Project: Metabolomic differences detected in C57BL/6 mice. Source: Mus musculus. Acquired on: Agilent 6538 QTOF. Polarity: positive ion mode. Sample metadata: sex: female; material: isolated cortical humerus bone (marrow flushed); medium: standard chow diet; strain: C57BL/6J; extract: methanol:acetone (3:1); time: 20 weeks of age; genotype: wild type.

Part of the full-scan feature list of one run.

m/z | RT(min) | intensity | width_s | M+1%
406.881 | 4.23 | 7.2e3 | 27 | -
630.378 | 4.23 | 3.8e3 | 8 | 64
113.050 | 4.23 | 2.1e3 | 22 | -
1024.729 | 4.23 | 1.6e3 | 14 | -
554.880 | 4.23 | 1.5e3 | 16 | -
881.813 | 4.23 | 1.5e3 | 16 | -
638.367 | 4.25 | 1.0e4 | 11 | 62
646.352 | 4.25 | 8.3e3 | 12 | 85
339.003 | 4.25 | 5.9e3 | 20 | -
311.898 | 4.25 | 4.1e3 | 29 | -
259.887 | 4.25 | 2.0e3 | 22 | -
313.898 | 4.25 | 1.9e3 | 20 | -
597.855 | 4.25 | 1.7e3 | 12 | -
280.043 | 4.25 | 1.6e3 | 12 | -
305.957 | 4.27 | 3.8e3 | 23 | -
368.423 | 4.27 | 3.8e3 | 8 | -
413.063 | 4.27 | 2.7e3 | 23 | -
217.103 | 4.27 | 2.3e3 | 34 | -
526.888 | 4.27 | 2.0e3 | 12 | -
284.044 | 4.27 | 1.7e3 | 18 | -
1253.746 | 4.27 | 1.6e3 | 11 | -
202.932 | 4.29 | 3.9e3 | 31 | -
432.889 | 4.29 | 2.6e3 | 34 | -
285.894 | 4.29 | 2.0e3 | 11 | -
643.914 | 4.29 | 1.9e3 | 8 | -
623.864 | 4.29 | 1.9e3 | 15 | -
526.880 | 4.29 | 1.9e3 | 18 | -
376.930 | 4.29 | 1.8e3 | 12 | -
208.152 | 4.29 | 1.6e3 | 12 | -
420.012 | 4.32 | 5.6e3 | 10 | -
176.159 | 4.32 | 4.9e3 | 11 | -
563.911 | 4.32 | 4.7e3 | 15 | -
523.040 | 4.32 | 3.4e3 | 7 | -
605.892 | 4.32 | 2.9e3 | 25 | -
807.880 | 4.32 | 2.6e3 | 7 | -
702.878 | 4.32 | 2.5e3 | 14 | -
531.962 | 4.32 | 2.4e3 | 14 | -
994.858 | 4.32 | 2.3e3 | 5 | -
579.879 | 4.32 | 2.3e3 | 16 | -
453.157 | 4.32 | 2.2e3 | 8 | -
615.923 | 4.32 | 2.2e3 | 14 | -
283.049 | 4.32 | 2.2e3 | 22 | -
465.973 | 4.32 | 2.2e3 | 7 | -
694.934 | 4.32 | 2.2e3 | 19 | -
775.938 | 4.32 | 1.9e3 | 5 | -
595.867 | 4.32 | 1.9e3 | 11 | -
707.995 | 4.32 | 1.7e3 | 7 | -
594.874 | 4.32 | 1.7e3 | 16 | -
889.855 | 4.32 | 1.6e3 | 19 | -
166.128 | 4.32 | 1.5e3 | 11 | -
400.939 | 4.34 | 8.3e3 | 23 | -
435.984 | 4.34 | 5.6e3 | 10 | -
481.948 | 4.34 | 5.5e3 | 8 | -
366.896 | 4.34 | 4.2e3 | 19 | -
555.880 | 4.34 | 3.2e3 | 15 | -
710.904 | 4.34 | 2.6e3 | 11 | -
569.848 | 4.34 | 2.6e3 | 8 | -
863.415 | 4.34 | 2.2e3 | 5 | -
876.968 | 4.34 | 2.1e3 | 5 | -
329.870 | 4.34 | 2.0e3 | 23 | -
831.899 | 4.34 | 2.0e3 | 5 | -
729.974 | 4.34 | 2.0e3 | 10 | -
418.908 | 4.34 | 2.0e3 | 20 | -
424.851 | 4.34 | 2.0e3 | 14 | -
588.985 | 4.34 | 1.7e3 | 7 | -
536.906 | 4.34 | 1.7e3 | 15 | -
701.873 | 4.34 | 1.7e3 | 15 | -
865.838 | 4.34 | 1.7e3 | 7 | -
947.812 | 4.34 | 1.6e3 | 5 | -
416.910 | 4.36 | 6.7e3 | 22 | -
563.903 | 4.36 | 4.0e3 | 12 | -
333.950 | 4.36 | 3.7e3 | 7 | -
547.930 | 4.36 | 3.4e3 | 26 | -
631.890 | 4.36 | 3.1e3 | 18 | -
785.344 | 4.36 | 2.7e3 | 8 | -
474.874 | 4.36 | 2.5e3 | 23 | -
243.915 | 4.36 | 2.2e3 | 19 | -
659.889 | 4.36 | 2.1e3 | 7 | -
768.863 | 4.36 | 2.1e3 | 11 | -
691.848 | 4.36 | 1.9e3 | 12 | -
705.822 | 4.36 | 1.6e3 | 15 | -
879.819 | 4.36 | 1.6e3 | 15 | -
596.869 | 4.36 | 1.6e3 | 19 | -
778.885 | 4.36 | 1.5e3 | 7 | -
429.041 | 4.36 | 1.5e3 | 12 | -
844.793 | 4.36 | 1.5e3 | 14 | -
784.837 | 4.36 | 1.4e3 | 15 | -
662.366 | 4.38 | 8.9e3 | 11 | 82
384.967 | 4.38 | 4.3e3 | 25 | -
621.867 | 4.38 | 2.3e3 | 22 | -
458.898 | 4.38 | 2.3e3 | 26 | -
637.840 | 4.38 | 2.1e3 | 15 | -
696.429 | 4.38 | 2.0e3 | 7 | -
769.374 | 4.38 | 1.9e3 | 5 | -
683.903 | 4.38 | 1.6e3 | 11 | -
774.814 | 4.38 | 1.6e3 | 10 | -
909.797 | 4.38 | 1.5e3 | 12 | -
852.826 | 4.38 | 1.5e3 | 16 | -
370.175 | 4.41 | 1.1e4 | 10 | 36
111.088 | 4.41 | 4.7e3 | 46 | -
